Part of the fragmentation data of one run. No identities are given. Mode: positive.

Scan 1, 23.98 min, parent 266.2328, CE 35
166.024, 9.7% | 167.093, 7.9% | 194.896, 5.9% | 202.001, 55.0% | 230.042, 7.3% | 238.025, 100.0% | 239.127, 6.2% | 248.111, 5.2% |
249.187, 6.5% | 251.019, 3.8%

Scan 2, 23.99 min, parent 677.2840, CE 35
305.021, 30.4% | 463.436, 36.5% | 506.251, 30.1% | 515.205, 100.0% | 548.289, 20.3% | 590.451, 31.0% | 633.107, 21.5% | 641.357, 22.4% |
645.190, 88.0% | 659.112, 81.7%

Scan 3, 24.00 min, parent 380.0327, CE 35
311.919, 100.0%

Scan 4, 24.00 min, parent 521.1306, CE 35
195.137, 5.8% | 273.080, 100.0% | 297.116, 11.1% | 315.064, 18.8% | 339.107, 9.7% | 381.057, 16.8% | 383.132, 6.4% | 399.121, 3.7% |
485.110, 18.5% | 503.021, 47.3%

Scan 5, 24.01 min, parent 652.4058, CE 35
383.412, 1.7% | 412.375, 8.4% | 430.408, 7.4% | 472.290, 4.2% | 490.415, 2.6% | 592.379, 100.0% | 634.381, 1.7%

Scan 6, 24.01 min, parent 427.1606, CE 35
147.192, 24.7% | 307.223, 64.2% | 336.887, 40.0% | 345.733, 31.0% | 355.755, 26.2% | 381.169, 28.9% | 385.316, 31.7% | 408.225, 34.1% |
409.392, 100.0% | 418.654, 44.4%

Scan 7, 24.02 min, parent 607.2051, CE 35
273.206, 29.4% | 315.141, 4.6% | 363.214, 8.7% | 381.188, 2.7% | 395.236, 100.0% | 396.200, 3.7% | 417.135, 4.7% | 571.052, 8.4% |
575.036, 2.9% | 589.111, 20.0%

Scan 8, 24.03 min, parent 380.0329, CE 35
311.910, 100.0%

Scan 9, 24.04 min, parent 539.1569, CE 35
194.980, 12.7% | 249.151, 14.2% | 273.092, 31.5% | 297.124, 16.6% | 315.088, 40.4% | 339.172, 16.0% | 381.117, 29.4% | 485.060, 12.2% |
502.931, 13.5% | 521.052, 100.0%

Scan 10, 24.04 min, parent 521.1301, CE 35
195.054, 4.6% | 273.077, 100.0% | 297.138, 5.9% | 315.109, 16.6% | 339.110, 7.4% | 381.178, 13.3% | 383.025, 3.6% | 399.011, 3.5% |
484.991, 16.1% | 503.044, 36.3%

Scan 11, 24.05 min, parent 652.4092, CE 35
383.404, 1.6% | 412.414, 7.1% | 430.325, 6.5% | 472.332, 4.5% | 490.411, 2.7% | 592.368, 100.0% | 634.452, 2.1%

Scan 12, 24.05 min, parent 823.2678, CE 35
538.341, 55.5% | 557.283, 21.1% | 612.107, 19.4% | 661.232, 100.0% | 684.024, 14.4% | 700.267, 22.1% | 773.351, 23.1% | 779.378, 15.4% |
805.197, 86.1% | 806.050, 14.6%

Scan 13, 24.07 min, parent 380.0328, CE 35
311.983, 100.0%

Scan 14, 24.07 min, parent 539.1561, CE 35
195.034, 12.4% | 249.089, 13.2% | 273.053, 33.6% | 297.148, 17.1% | 315.078, 34.4% | 339.188, 15.7% | 381.121, 26.9% | 485.180, 11.5% |
503.083, 17.3% | 520.949, 100.0%

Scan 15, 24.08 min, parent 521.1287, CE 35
195.075, 3.9% | 273.202, 100.0% | 297.202, 5.3% | 315.131, 13.3% | 339.189, 6.8% | 381.052, 13.9% | 383.097, 4.5% | 399.188, 5.1% |
485.093, 8.9% | 503.015, 30.2%

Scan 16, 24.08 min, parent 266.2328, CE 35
166.127, 10.7% | 167.208, 4.1% | 173.956, 6.6% | 195.165, 4.0% | 202.111, 55.9% | 224.964, 3.1% | 238.040, 100.0% | 239.161, 3.0% |
249.295, 11.0% | 251.201, 4.6%

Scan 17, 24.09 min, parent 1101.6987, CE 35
485.271, 12.1% | 486.166, 25.4% | 647.270, 16.7% | 648.338, 28.3% | 665.324, 83.8% | 666.358, 100.0% | 892.699, 19.1% | 893.513, 12.6% |
1044.436, 26.2% | 1084.508, 51.9%

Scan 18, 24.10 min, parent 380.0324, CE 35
311.903, 100.0%

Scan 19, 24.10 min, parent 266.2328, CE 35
166.208, 10.3% | 167.132, 7.8% | 173.973, 6.7% | 195.093, 5.2% | 201.983, 49.4% | 237.949, 100.0% | 238.878, 5.8% | 248.306, 8.4% |
249.198, 16.0% | 258.081, 4.3%

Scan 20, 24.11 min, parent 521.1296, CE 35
273.092, 100.0% | 297.206, 5.0% | 315.199, 9.7% | 339.185, 6.5% | 351.054, 4.5% | 381.165, 10.7% | 383.104, 3.7% | 399.043, 4.4% |
485.056, 12.0% | 502.963, 32.3%

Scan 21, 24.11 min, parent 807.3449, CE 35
448.197, 1.6% | 490.146, 1.7% | 522.244, 1.2% | 613.133, 37.7% | 645.134, 17.2% | 652.091, 5.5% | 684.117, 5.7% | 757.210, 3.6% |
775.214, 100.0% | 789.293, 1.5%

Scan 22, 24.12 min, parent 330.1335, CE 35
145.147, 5.5% | 151.144, 1.6% | 163.112, 4.0% | 168.132, 1.7% | 177.072, 100.0%

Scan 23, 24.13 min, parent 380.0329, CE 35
311.932, 100.0%

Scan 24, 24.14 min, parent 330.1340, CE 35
145.086, 4.6% | 163.113, 2.9% | 168.125, 1.8% | 177.100, 100.0%

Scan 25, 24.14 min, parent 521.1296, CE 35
273.067, 100.0% | 297.152, 4.5% | 315.138, 13.0% | 339.064, 6.1% | 351.133, 4.8% | 381.086, 12.0% | 383.093, 4.3% | 398.991, 6.1% |
485.126, 10.6% | 503.023, 25.2%

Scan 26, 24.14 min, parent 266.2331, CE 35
138.079, 6.7% | 166.121, 11.4% | 167.142, 11.1% | 174.113, 6.8% | 202.045, 56.6% | 221.013, 3.9% | 230.006, 4.7% | 238.006, 100.0% |
248.135, 10.8% | 249.184, 28.4%

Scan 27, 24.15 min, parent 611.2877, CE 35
195.047, 12.7% | 366.172, 10.8% | 367.187, 13.1% | 397.261, 31.5% | 398.257, 63.6% | 399.237, 75.2% | 448.151, 16.6% | 449.239, 58.3% |
450.267, 100.0% | 579.287, 39.8%

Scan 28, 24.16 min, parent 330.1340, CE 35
145.066, 5.3% | 151.066, 1.2% | 163.116, 2.0% | 177.058, 100.0%

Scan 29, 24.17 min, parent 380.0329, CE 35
311.963, 100.0%

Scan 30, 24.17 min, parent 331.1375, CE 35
145.064, 5.9% | 146.030, 5.0% | 151.154, 1.3% | 163.184, 1.5% | 164.164, 1.2% | 168.029, 1.2% | 177.144, 88.3% | 178.115, 100.0% |
210.181, 2.6%

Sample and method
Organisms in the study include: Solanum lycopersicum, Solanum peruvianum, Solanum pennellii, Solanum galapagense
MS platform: LTQ-FT (Thermo Fisher Scientific)
Run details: tissue: fruit; cultivar: LA1589; organism: Solanum pimpinellifolium
Dataset: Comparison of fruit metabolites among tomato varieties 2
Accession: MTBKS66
